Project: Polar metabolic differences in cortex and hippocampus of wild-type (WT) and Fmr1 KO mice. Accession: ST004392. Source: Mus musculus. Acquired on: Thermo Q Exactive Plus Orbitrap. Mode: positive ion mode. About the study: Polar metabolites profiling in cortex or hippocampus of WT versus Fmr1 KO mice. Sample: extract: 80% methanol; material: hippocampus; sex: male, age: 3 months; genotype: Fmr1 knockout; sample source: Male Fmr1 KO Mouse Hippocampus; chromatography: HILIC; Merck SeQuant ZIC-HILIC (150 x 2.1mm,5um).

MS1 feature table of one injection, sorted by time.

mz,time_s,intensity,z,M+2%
933.718,862,2.8e5,-,-
884.526,862,1.3e5,-,-
934.163,862,8.4e4,-,-
198.185,862,4.2e4,-,-
122.071,862,3.9e4,-,-
98.072,862,3.5e4,-,-
177.958,863,3.9e4,-,-
118.083,865,4.7e4,-,-
212.087,865,4.2e4,-,-
161.980,865,3.4e4,-,-
988.996,866,9.4e4,-,-
79.022,866,4.6e4,-,-
166.123,866,4.1e4,-,-
109.076,869,4.7e4,-,-
201.973,869,3.8e4,-,-
89.108,871,4.6e4,-,-
112.095,871,4.2e4,-,-
884.471,872,8.2e4,-,-
338.341,872,5.2e4,-,-
193.095,872,4.5e4,-,-
187.096,872,4.5e4,-,-
288.196,872,3.9e4,-,-
989.056,874,9.6e4,-,-
297.242,874,4.6e4,-,-
97.065,874,4.4e4,-,-
989.114,875,1.1e5,-,-
934.108,875,1.0e5,-,-
118.091,877,4.3e4,-,-
212.087,878,4.5e4,-,-
288.955,878,3.8e4,-,-
884.575,879,1.6e5,-,-
988.937,879,1.4e5,-,-
137.025,882,3.3e4,-,-
201.973,884,4.1e4,-,-
933.552,885,1.2e5,-,-
212.091,885,1.0e5,-,-
884.734,887,1.4e5,-,-
761.384,887,6.2e4,-,-
118.091,887,4.3e4,-,-
536.165,887,4.0e4,-,-
122.071,887,3.6e4,-,-
884.946,888,7.9e4,-,-
154.123,888,3.9e4,-,-
884.472,890,1.0e5,-,-
170.118,890,5.5e4,-,-
118.083,890,4.2e4,-,-
115.054,891,4.3e4,-,-
180.138,891,4.3e4,-,-
884.894,893,9.4e4,-,-
325.143,893,4.2e4,-,-
155.107,893,3.7e4,-,-
988.406,894,1.7e5,-,-
152.057,894,5.6e4,-,-
988.642,896,2.0e5,-,-
152.107,896,4.5e4,-,-
112.051,896,4.3e4,-,-
89.108,896,4.3e4,-,-
186.114,897,4.5e4,-,-
118.091,897,4.5e4,-,-
215.223,897,3.6e4,-,-
934.165,898,6.8e4,-,-
233.968,898,4.3e4,-,-
99.092,898,3.9e4,-,-
212.087,898,3.9e4,-,-
109.076,898,3.8e4,-,-
148.060,898,3.6e4,-,-
988.348,900,1.1e5,-,-
419.315,900,8.0e4,-,-
124.076,900,4.9e4,-,-
156.050,900,3.6e4,-,-
155.982,901,4.5e4,-,-
98.060,901,4.3e4,-,-
202.107,901,3.6e4,-,-
933.441,903,8.1e4,-,-
203.052,903,4.1e4,-,-
169.134,906,3.8e4,-,-
338.341,907,7.3e4,-,-
144.102,907,4.1e4,-,-
193.095,909,5.4e4,-,-
137.025,909,3.7e4,-,-
118.091,910,4.6e4,-,-
120.081,912,5.0e4,-,-
313.176,912,4.3e4,-,-
133.086,912,3.8e4,-,-
183.101,912,3.8e4,-,-
112.051,913,5.1e4,-,-
134.118,913,4.3e4,-,-
222.112,913,4.0e4,-,-
97.065,915,4.4e4,-,-
123.117,915,4.0e4,-,-
154.123,915,3.8e4,-,-
884.524,916,1.1e5,-,-
934.053,916,1.1e5,-,-
216.157,916,6.9e4,-,-
98.072,917,3.7e4,-,-
933.774,919,2.3e5,-,-
158.083,920,1.1e5,-,-
932.719,920,7.0e4,-,-
140.011,920,3.9e4,-,-
136.076,920,3.5e4,-,-
